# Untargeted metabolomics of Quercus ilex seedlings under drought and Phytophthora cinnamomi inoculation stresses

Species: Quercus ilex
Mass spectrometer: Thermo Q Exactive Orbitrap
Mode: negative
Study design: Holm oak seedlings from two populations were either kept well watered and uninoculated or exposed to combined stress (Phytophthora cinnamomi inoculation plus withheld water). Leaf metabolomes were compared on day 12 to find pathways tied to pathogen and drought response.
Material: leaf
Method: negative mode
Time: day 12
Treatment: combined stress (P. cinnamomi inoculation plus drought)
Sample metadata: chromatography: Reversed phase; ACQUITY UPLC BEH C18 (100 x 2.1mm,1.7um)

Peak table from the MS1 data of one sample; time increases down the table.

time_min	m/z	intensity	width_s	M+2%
6.31	573.1221	9.4e5	2	-
6.31	575.2704	7.7e5	5	-
6.31	553.2498	6.5e5	7	-
6.31	509.1657	5.4e5	3	-
6.32	591.0966	3.6e6	4	-
6.32	555.2071	3.2e6	4	-
6.32	501.1954	2.4e6	4	-
6.32	545.0906	2.1e6	4	-
6.32	365.1813	1.9e6	6	-
6.32	497.1660	1.4e6	10	-
6.32	512.2031	9.9e5	3	-
6.32	433.1689	9.7e5	6	-
6.32	439.2911	8.8e5	7	-
6.32	519.1867	8.6e5	4	-
6.32	575.0802	8.2e5	3	-
6.32	621.1067	7.7e5	3	-
6.32	509.2024	7.5e5	5	-
6.32	197.9631	6.6e5	16	-
6.32	575.1019	6.3e5	3	-
6.32	819.2720	4.5e5	5	-
6.34	417.0826	3.8e6	3	-
6.34	555.2234	2.3e6	7	-
6.34	287.1498	1.6e6	3	-
6.34	204.9463	1.5e6	4	-
6.34	563.2340	1.3e6	4	93
6.34	206.9434	9.8e5	3	-
6.34	463.2189	9.1e5	4	-
6.34	491.0830	8.7e5	3	-
6.34	611.2342	7.3e5	2	-
6.34	601.2297	5.2e5	11	-
6.34	541.2494	4.9e5	5	-
6.34	465.1400	4.9e5	3	-
6.35	787.1725	2.6e6	4	-
6.35	235.9259	1.8e6	292	-
6.35	423.2962	1.3e6	4	-
6.35	505.1719	8.7e5	4	-
6.35	487.1610	7.9e5	3	-
6.35	671.2322	6.0e5	5	-
6.35	613.2504	4.5e5	3	-
6.36	509.1846	2.2e6	4	-
6.36	745.2709	1.4e6	3	-
6.36	481.2074	7.9e5	4	-
6.36	491.2837	6.7e5	5	-
6.36	603.2455	6.4e5	5	-
6.36	625.2281	5.9e5	3	-
6.36	791.2771	5.8e5	3	-
6.36	527.2125	5.5e5	6	-
6.36	263.1288	5.5e5	3	-
6.36	533.1270	4.9e5	3	-
6.38	551.2706	2.3e6	5	-
6.38	417.2134	2.3e6	4	-
6.38	112.9815	2.3e6	23	-
6.38	249.0800	1.8e6	4	-
6.38	485.2016	1.4e6	3	-
6.38	535.1814	1.4e6	3	-
6.38	395.1918	1.2e6	8	-
6.38	467.1919	9.4e5	5	-
6.38	549.2553	9.1e5	7	-
6.38	419.1346	7.0e5	3	-
6.38	467.1687	5.6e5	3	-
6.38	533.1871	5.3e5	4	-
6.38	643.1301	5.0e5	3	-
6.38	617.2229	4.4e5	6	-
6.39	241.1080	3.0e6	3	-
6.39	617.2447	2.4e6	6	20
6.39	621.2162	1.5e6	4	-
6.39	583.3334	1.5e6	3	-
6.39	539.1556	1.2e6	3	-
6.39	509.1450	1.1e6	3	-
6.39	537.3271	8.9e5	3	-
6.39	517.1710	8.6e5	3	-
6.39	659.2344	8.4e5	3	-
6.39	435.2234	6.6e5	4	-
6.39	685.2331	5.1e5	9	-
6.39	753.3125	4.5e5	7	-
6.41	375.1657	3.9e6	4	-
6.41	461.0726	2.0e6	4	-
6.41	569.2235	1.8e6	4	47
6.41	517.1913	1.7e6	4	-
6.41	633.2549	1.3e6	4	20
6.41	533.2235	1.3e6	4	-
6.41	501.1613	1.3e6	4	-
6.41	631.2605	1.1e6	4	-
6.41	805.2924	1.1e6	4	-
6.41	577.2863	1.1e6	4	-
6.41	425.0151	5.4e5	3	-
6.42	583.2392	2.7e6	4	-
6.42	599.2341	1.9e6	4	-
6.42	512.2033	1.5e6	6	-
6.42	232.9442	1.1e6	31	-
6.42	328.0248	9.9e5	4	-
6.42	451.2189	8.8e5	6	-
6.42	699.2501	7.4e5	4	-
6.42	567.2654	7.2e5	5	-
6.42	365.1463	6.3e5	3	-
6.42	403.1608	5.6e5	4	-
6.43	315.1448	3.5e6	4	-
6.43	655.2220	2.6e6	7	10
6.43	387.1447	2.5e6	4	-
6.43	555.2071	2.1e6	4	-
6.43	469.1927	1.5e6	3	-
6.43	451.1398	1.4e6	3	-
6.43	501.1381	1.3e6	4	-
6.43	559.2184	8.1e5	3	-
6.43	589.2406	7.0e5	7	-
6.43	537.1795	6.9e5	3	-
6.43	639.2057	6.7e5	7	-
6.43	463.1800	6.6e5	6	-
6.43	585.3491	6.1e5	5	-
6.43	527.2341	4.8e5	4	-
6.43	319.0771	4.8e5	3	-
6.43	383.1320	4.6e5	3	-
6.45	153.0920	4.3e6	4	-
6.45	675.2864	2.9e6	6	9
6.45	419.2288	2.0e6	3	-
6.45	251.0899	1.4e6	4	-
6.45	487.2162	7.3e5	4	-
6.45	547.1813	5.9e5	5	-
6.45	403.1143	5.9e5	3	-
6.45	287.0565	5.6e5	3	-
6.45	485.1271	5.2e5	3	-
6.45	489.1975	5.0e5	4	-
6.46	219.0636	2.9e6	4	-
6.46	653.2062	2.8e6	3	-
6.46	401.0486	1.5e6	3	-
6.46	485.3344	1.3e6	2	-
6.46	775.2814	1.2e6	5	-
6.46	495.2234	1.1e6	4	-
6.46	607.2006	1.1e6	3	-
6.46	243.1235	6.7e5	6	-
6.46	553.3215	6.6e5	3	-
6.46	519.2069	5.9e5	10	-
6.46	609.2170	4.4e5	5	-
6.46	266.9188	4.3e5	13	-
6.47	437.1662	1.6e6	3	-
6.47	315.0145	1.4e6	4	-
6.47	495.1871	1.4e6	8	-
6.47	483.2081	9.8e5	3	-
6.47	601.2502	8.8e5	6	-
6.47	367.1525	8.1e5	4	-
6.47	131.9442	6.1e5	21	-
6.47	209.0793	5.1e5	3	-
6.49	447.0930	2.9e6	3	-
6.49	421.2806	2.3e6	4	-
6.49	551.2702	1.7e6	4	-
6.49	445.1512	8.7e5	3	-
6.49	145.0869	8.2e5	4	-
6.49	483.1640	8.0e5	3	-
6.49	645.1978	6.6e5	5	-
6.49	581.1533	5.2e5	5	-
6.49	591.2283	5.1e5	5	-
6.49	595.1693	4.7e5	3	-
6.49	505.2286	4.4e5	6	-
6.50	561.1951	3.0e6	3	-
6.50	112.9821	2.5e6	24	-
6.50	511.1816	1.9e6	3	-
6.50	354.2396	1.6e6	4	-
6.50	745.2707	1.6e6	5	21
6.50	541.2284	1.5e6	5	-
6.50	791.2769	1.4e6	7	15
6.50	489.2679	1.3e6	4	-
6.50	461.2391	1.2e6	8	-
6.50	521.2234	8.9e5	5	-
6.50	641.1144	7.2e5	3	-
6.50	505.1717	6.6e5	3	-
6.50	443.1556	6.0e5	8	-
6.50	539.2340	5.9e5	5	-
6.50	637.2338	5.8e5	3	-
6.50	529.2265	5.5e5	13	-
6.50	629.1830	5.0e5	4	-
6.51	345.1551	4.7e5	5	-
6.53	795.4326	4.0e6	4	18
6.53	181.0505	2.8e6	4	-
6.53	677.4954	2.2e6	3	-
6.53	789.4806	1.5e6	4	-
6.53	91.4605	1.0e6	3	-
6.53	517.1911	9.5e5	5	-
6.53	859.4765	9.3e5	4	-
6.53	535.2396	8.8e5	4	-
6.53	475.1608	7.6e5	5	-
6.53	80.3897	7.5e5	3	-
6.53	843.4626	7.2e5	3	-
6.53	631.2604	6.1e5	3	-
6.53	87.9463	5.9e5	3	-
6.53	511.1429	5.8e5	5	-
6.53	853.4591	5.6e5	3	-
6.53	481.1724	5.5e5	5	-
6.53	87.9447	5.4e5	3	-
6.53	180.8783	5.1e5	3	-
6.54	740.4923	3.5e6	5	11
6.54	481.1920	6.6e5	7	-
6.56	309.1317	4.0e6	4	-
6.56	385.1267	1.8e6	4	-
6.56	577.2487	1.3e6	4	-
6.56	627.1352	1.2e6	2	-
6.56	377.1191	8.7e5	3	-
6.56	679.2601	7.6e5	3	-
6.56	633.2558	7.0e5	3	-
6.56	171.1025	6.1e5	6	-
6.56	417.1763	5.8e5	5	-
6.56	497.2218	5.5e5	6	-
6.56	663.2668	4.9e5	6	-
6.57	549.2550	1.6e6	4	-
6.57	447.1852	9.7e5	3	-
6.57	497.2026	7.1e5	8	-
6.57	463.1817	7.0e5	4	-
6.57	713.2639	6.6e5	3	-
6.57	347.1708	6.6e5	5	-
6.57	813.2965	6.0e5	7	33
6.57	498.2433	5.3e5	4	-
6.57	463.2545	4.4e5	7	-
6.58	537.1797	2.5e6	3	-
6.58	512.2032	1.5e6	3	-
6.58	415.1972	1.3e6	6	-
6.58	407.1712	1.2e6	3	-
6.58	385.1865	1.1e6	6	-
6.58	483.1852	1.1e6	6	-
6.58	453.1751	6.9e5	4	-
6.58	280.8981	5.9e5	17	-
6.60	387.1447	2.7e6	4	-
6.60	551.2708	1.7e6	4	-
6.60	487.1821	1.6e6	3	-
6.60	501.1379	1.5e6	4	-
6.60	601.1747	9.4e5	3	-
6.60	315.1447	8.2e5	3	-
6.60	629.2808	6.5e5	3	-
6.60	639.2278	6.4e5	4	-
6.60	433.1501	6.3e5	5	-
6.60	619.2592	6.1e5	4	-
6.60	971.3553	5.6e5	5	-
6.60	753.5131	4.7e5	3	-
6.60	449.1090	4.6e5	3	-
6.61	565.2498	3.4e6	3	-
6.61	601.2499	2.2e6	4	-
6.61	485.1664	2.1e6	3	-
6.61	407.1921	1.6e6	4	-
6.61	685.2497	1.5e6	3	-
6.61	435.2234	1.1e6	5	-
6.61	543.2073	1.0e6	6	-
6.61	503.2119	8.6e5	5	-
6.61	271.0611	6.3e5	3	-
6.61	531.1714	6.0e5	3	-
6.61	521.2599	5.4e5	8	-
6.61	481.2080	5.1e5	3	-
6.62	615.2444	3.1e6	3	-
6.62	559.2181	2.1e6	4	-
6.62	573.2174	1.8e6	4	-
6.62	535.2391	1.5e6	4	-
6.62	449.2029	1.3e6	7	-
6.62	475.1798	1.2e6	4	-
6.62	385.1502	1.1e6	4	-
6.62	491.2135	7.9e5	4	-
6.62	555.2448	7.8e5	4	-
6.62	615.2659	6.7e5	4	-
6.62	557.2235	6.4e5	6	-
6.62	575.2698	5.7e5	11	-
6.62	555.1329	5.1e5	4	-
6.64	545.1870	1.8e6	3	-
6.64	495.2236	8.9e5	4	-
6.64	489.1979	8.4e5	4	-
6.64	499.1957	5.9e5	6	-
6.65	535.1606	2.9e6	4	-
6.65	575.2325	1.5e6	4	-
6.65	232.9442	1.2e6	15	-
6.65	421.2442	9.3e5	3	-
6.65	355.0821	6.0e5	4	-
6.65	495.2077	4.5e5	3	-
6.65	469.0749	4.4e5	3	-
6.67	597.1247	3.4e6	4	-
6.67	463.2181	2.1e6	6	-
6.67	529.1920	2.0e6	4	-
6.67	445.2442	1.8e6	3	-
6.67	327.2286	1.1e6	3	-
6.67	723.1174	1.0e6	4	-
6.67	341.0639	9.9e5	3	-
6.67	597.1788	7.2e5	3	-
6.67	325.0479	6.4e5	3	-
6.67	289.1656	6.4e5	4	-
6.67	677.1116	6.4e5	2	-
6.67	487.2163	5.4e5	3	-
6.68	581.1864	1.4e6	4	-
6.68	653.2216	1.2e6	3	-
6.68	513.2308	1.2e6	4	-
6.68	417.2130	1.1e6	6	-
6.68	557.0908	1.0e6	3	-
6.68	527.2125	9.9e5	6	-
6.68	631.2395	7.2e5	3	-
6.68	319.0771	6.1e5	3	-
6.68	491.1923	5.6e5	4	-
6.68	251.0899	5.5e5	3	-
6.68	487.2524	5.1e5	6	-
6.68	699.2258	4.9e5	6	-
6.68	431.0982	4.6e5	5	-
6.69	567.1140	3.7e6	4	-
6.69	433.2078	3.0e6	4	-
6.69	551.2132	1.5e6	4	-
6.69	531.2233	1.5e6	3	-
6.69	543.1711	1.4e6	3	-
6.69	601.2127	1.3e6	3	-
6.69	533.2234	9.7e5	5	-
6.69	559.2023	8.8e5	3	-
6.69	573.1976	8.8e5	3	-
6.69	131.9442	8.4e5	14	-
6.69	745.3070	6.8e5	5	-
6.69	523.2180	6.0e5	4	-
6.69	338.1971	5.9e5	3	-
6.69	603.0965	5.8e5	3	-
6.69	681.1071	5.7e5	3	-
6.69	501.1948	5.6e5	8	-
6.69	403.0281	4.7e5	3	-
6.69	405.2127	4.5e5	9	-
6.69	419.2649	4.4e5	5	-
6.71	421.2806	3.0e6	7	-
6.71	551.2705	2.1e6	5	-
6.71	489.2682	2.1e6	7	-
6.71	619.2007	2.0e6	3	-
6.71	245.1392	1.7e6	4	-
6.71	475.2183	1.6e6	7	-
6.71	487.1610	1.2e6	4	-
6.71	525.2545	7.9e5	5	-
6.71	375.2746	7.6e5	5	-
6.71	603.1849	4.8e5	3	-
6.72	199.0975	3.5e6	4	-
6.72	415.1971	2.6e6	4	-
6.72	115.9205	2.3e6	16	-
6.72	627.1351	2.3e6	4	-
6.72	475.1797	1.6e6	4	-
6.72	565.2495	1.5e6	6	-
6.72	407.1920	1.5e6	5	-
6.72	263.1286	1.5e6	3	-
6.72	155.1076	1.4e6	4	-
6.72	517.2285	1.1e6	8	-
6.72	589.2497	9.6e5	5	-
6.72	553.1923	8.9e5	4	-
6.72	509.2023	8.9e5	4	-
6.72	507.1866	8.0e5	5	-
6.72	266.9188	5.6e5	12	-
6.73	497.1661	3.1e6	3	-
6.73	265.1055	1.9e6	3	-
6.73	213.1131	1.5e6	3	-
6.73	461.2029	1.4e6	11	-
6.73	419.2285	1.1e6	6	-
6.73	225.0740	1.0e6	3	-
6.73	573.2339	8.6e5	3	-
6.73	341.1003	6.8e5	3	-
6.73	971.3553	6.5e5	5	-
6.73	557.2231	6.4e5	5	-
6.75	429.1530	2.0e6	4	-
6.75	367.1524	1.7e6	3	-
6.75	449.2027	1.3e6	5	-
6.75	547.2388	1.3e6	5	-
6.75	443.2284	1.1e6	4	-
6.75	467.1918	7.6e5	7	-
6.75	513.1965	7.6e5	8	-
6.75	599.2340	6.8e5	4	-
6.75	369.1492	5.8e5	6	-
6.76	384.9350	4.0e6	16	-
6.76	597.1246	2.7e6	3	-
6.76	645.2739	2.3e6	3	-
6.76	495.1621	1.6e6	3	-
6.76	503.1767	1.3e6	3	-
6.76	385.1501	1.2e6	7	-
6.76	521.2234	9.4e5	4	-
6.76	551.1768	9.3e5	3	-
6.76	331.1757	9.0e5	3	-
6.76	569.2231	7.5e5	7	-
6.76	520.9096	7.3e5	14	-
6.76	629.2576	7.0e5	3	-
6.76	510.2268	5.6e5	6	-
6.76	559.2753	5.2e5	6	-
6.78	523.2180	2.9e6	3	-
6.78	463.2185	2.2e6	5	-
6.78	581.1867	2.1e6	3	-
6.78	569.1638	2.0e6	3	-
6.78	471.1869	1.8e6	3	-
6.78	535.2386	1.7e6	5	-
6.78	553.2288	1.6e6	3	-
6.78	375.1657	1.6e6	4	-
6.78	493.2080	1.3e6	4	-
6.78	533.2599	9.0e5	4	-
6.78	598.4183	7.5e5	3	-
6.78	637.2108	6.7e5	4	-
6.78	499.1801	6.2e5	3	-
6.78	557.1860	5.6e5	4	-
6.78	621.2158	4.7e5	5	-
6.79	112.9815	2.4e6	17	-
6.79	471.1659	1.5e6	3	-
6.79	643.2387	1.0e6	4	-
6.79	531.2060	1.0e6	4	-
6.79	387.1658	8.5e5	5	-
6.79	225.1131	5.0e5	3	-
6.80	908.5169	2.1e6	4	-
6.80	293.0489	2.0e6	7	-
6.80	853.5765	1.7e6	5	-
6.80	790.5794	1.6e6	3	-
6.80	972.5614	9.9e5	3	-
6.80	377.2901	5.7e5	5	-
6.80	93.1801	4.4e5	3	-
6.82	511.2179	1.6e6	4	-
6.82	461.1640	5.1e5	6	-
